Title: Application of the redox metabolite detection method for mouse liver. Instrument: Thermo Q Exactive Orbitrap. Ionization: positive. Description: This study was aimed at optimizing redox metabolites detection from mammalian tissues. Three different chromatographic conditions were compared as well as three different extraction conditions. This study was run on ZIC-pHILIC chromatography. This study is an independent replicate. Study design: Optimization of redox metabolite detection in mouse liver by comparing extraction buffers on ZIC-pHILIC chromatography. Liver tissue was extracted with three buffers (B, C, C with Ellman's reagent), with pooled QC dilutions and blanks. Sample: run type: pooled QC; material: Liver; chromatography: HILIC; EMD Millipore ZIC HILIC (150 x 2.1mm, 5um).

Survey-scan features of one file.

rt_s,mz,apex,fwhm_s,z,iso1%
773,234.149,2.2e4,9,-,-
773,292.908,1.8e4,9,-,-
773,178.903,1.8e4,15,-,-
773,204.123,1.7e4,9,-,-
773,96.044,1.7e4,9,-,-
773,291.252,1.6e4,9,-,-
773,614.482,1.2e4,11,-,-
776,184.181,3.1e4,39,-,-
776,408.272,2.7e4,13,-,-
776,186.185,2.5e4,11,-,-
776,203.223,2.4e4,22,-,-
776,358.980,2.3e4,31,-,-
776,117.139,2.3e4,22,-,-
776,157.028,2.2e4,55,-,-
776,180.102,2.2e4,9,-,-
776,362.211,2.1e4,24,-,-
776,160.181,2.0e4,11,-,-
776,156.991,1.9e4,11,-,-
776,437.345,1.9e4,9,-,-
776,297.058,1.8e4,13,-,-
778,138.055,2.8e4,99,-,-
778,236.113,2.4e4,15,-,-
778,251.046,2.1e4,22,-,-
780,191.139,6.6e4,18,-,-
780,132.102,2.7e4,74,-,-
782,148.025,3.1e4,70,-,-
782,214.180,2.9e4,59,-,-
782,100.024,2.5e4,33,-,-
782,124.059,2.0e4,9,-,-
782,302.868,1.8e4,28,-,-
782,141.066,1.5e4,9,-,-
784,206.067,2.6e4,13,-,-
786,685.202,3.1e4,31,-,-
786,322.295,2.8e4,61,-,-
786,157.134,2.7e4,70,-,-
786,226.097,2.4e4,20,-,-
786,280.105,2.3e4,44,-,-
786,154.948,2.1e4,9,-,-
786,464.144,1.9e4,15,-,-
786,200.201,1.7e4,26,-,-
786,239.128,1.6e4,9,-,-
786,297.058,1.6e4,11,-,-
786,116.017,1.5e4,9,-,-
789,145.170,4.3e4,46,-,-
789,287.221,2.7e4,55,-,-
791,394.352,2.9e4,24,-,-
791,250.891,2.7e4,31,-,-
791,336.311,2.6e4,15,-,-
791,261.121,2.5e4,20,-,-
791,340.882,2.5e4,42,-,-
791,87.044,2.4e4,9,-,-
791,535.265,2.3e4,15,-,-
791,212.164,2.0e4,15,-,-
793,125.038,3.4e4,42,-,-
793,444.331,2.9e4,48,-,-
793,424.363,2.5e4,33,-,-
793,305.268,2.5e4,20,-,-
793,115.075,2.2e4,15,-,-
795,368.425,3.7e4,51,-,-
795,166.064,2.8e4,20,-,-
795,139.075,2.4e4,31,-,-
795,118.069,2.2e4,20,-,-
795,448.349,2.0e4,11,-,-
795,182.024,1.9e4,13,-,-
795,221.017,1.9e4,13,-,-
795,413.265,1.7e4,11,-,-
797,121.040,4.9e4,190,-,-
797,260.912,3.9e4,88,-,-
797,304.936,3.3e4,179,-,-
797,117.102,3.0e4,18,-,-
797,217.950,2.9e4,22,-,-
797,178.152,2.8e4,46,-,-
797,218.984,2.5e4,11,-,-
797,220.178,2.4e4,15,-,-
797,185.154,2.4e4,35,-,-
797,400.305,2.3e4,9,-,-
797,280.162,2.3e4,35,-,-
797,225.196,2.3e4,53,-,-
797,357.249,2.2e4,22,-,-
797,362.211,2.2e4,9,-,-
797,332.005,2.2e4,26,-,-
797,374.063,2.1e4,57,-,-
797,437.345,2.1e4,11,-,-
797,158.118,1.9e4,9,-,-
797,432.238,1.7e4,9,-,-
800,435.300,3.2e4,28,-,-
800,144.102,3.1e4,39,-,-
800,488.300,3.0e4,13,-,-
800,374.857,2.6e4,22,-,-
800,284.867,2.2e4,11,-,-
800,202.069,2.1e4,18,-,-
800,380.336,1.9e4,11,-,-
800,588.446,1.9e4,18,-,-
800,708.487,1.8e4,31,-,-
802,274.910,4.9e4,186,-,-
802,322.910,3.5e4,61,-,-
802,197.154,2.4e4,24,-,-
802,141.066,2.2e4,11,-,-
802,223.096,1.8e4,9,-,-
802,187.133,1.4e4,9,-,-
